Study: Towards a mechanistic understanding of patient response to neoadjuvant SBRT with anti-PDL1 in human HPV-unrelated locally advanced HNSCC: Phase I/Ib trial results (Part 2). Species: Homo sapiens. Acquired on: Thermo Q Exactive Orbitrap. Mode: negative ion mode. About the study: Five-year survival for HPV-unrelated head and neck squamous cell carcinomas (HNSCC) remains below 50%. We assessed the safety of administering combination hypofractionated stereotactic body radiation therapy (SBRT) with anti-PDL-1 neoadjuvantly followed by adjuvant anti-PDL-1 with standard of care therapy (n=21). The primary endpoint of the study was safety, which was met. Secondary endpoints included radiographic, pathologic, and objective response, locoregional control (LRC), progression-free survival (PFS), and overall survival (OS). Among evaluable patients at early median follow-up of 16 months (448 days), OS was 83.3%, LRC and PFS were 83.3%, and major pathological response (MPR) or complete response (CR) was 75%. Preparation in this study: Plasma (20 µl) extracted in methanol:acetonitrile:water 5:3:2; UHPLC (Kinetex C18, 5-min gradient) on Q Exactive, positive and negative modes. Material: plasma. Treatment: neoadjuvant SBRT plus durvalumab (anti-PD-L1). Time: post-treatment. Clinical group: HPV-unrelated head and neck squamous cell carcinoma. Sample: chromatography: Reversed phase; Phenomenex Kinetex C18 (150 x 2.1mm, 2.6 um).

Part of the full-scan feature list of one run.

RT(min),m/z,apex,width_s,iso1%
0.67,466.938,4.3e5,2,-
0.67,548.942,3.0e5,1,-
0.67,590.988,2.3e5,1,-
0.68,114.055,1.2e6,1,-
0.68,182.042,3.3e5,1,-
0.68,326.088,2.0e7,1,15
0.68,116.070,5.2e6,1,5
0.68,115.039,2.7e6,1,-
0.68,117.054,1.8e6,1,-
0.68,792.826,1.7e6,1,-
0.68,178.050,1.5e6,1,-
0.68,209.066,1.5e6,2,7
0.68,260.023,1.4e6,1,-
0.68,348.070,1.3e6,1,19
0.68,135.030,8.7e5,1,-
0.68,150.054,7.7e5,1,-
0.68,197.031,6.7e5,1,-
0.68,223.082,5.9e5,1,-
0.68,131.070,5.7e5,1,-
0.68,961.840,5.7e5,1,-
0.68,394.075,5.4e5,1,19
0.68,486.866,5.3e5,1,-
0.68,142.997,5.1e5,1,-
0.68,254.016,3.6e5,1,-
0.68,400.865,3.4e5,1,-
0.68,383.156,3.3e5,1,-
0.68,672.719,3.3e5,1,-
0.68,148.042,3.0e5,1,-
0.68,481.886,2.8e5,1,-
0.68,636.760,2.7e5,1,-
0.68,798.751,2.6e5,2,-
0.68,163.060,2.2e5,2,-
0.68,147.065,2.2e5,1,-
0.68,81.033,2.2e5,1,-
0.68,173.081,2.2e5,1,-
0.68,137.023,2.2e5,1,-
0.69,126.904,4.0e8,1,-
0.69,203.092,4.0e7,1,9
0.69,568.772,3.7e7,1,10
0.69,440.860,3.7e7,1,10
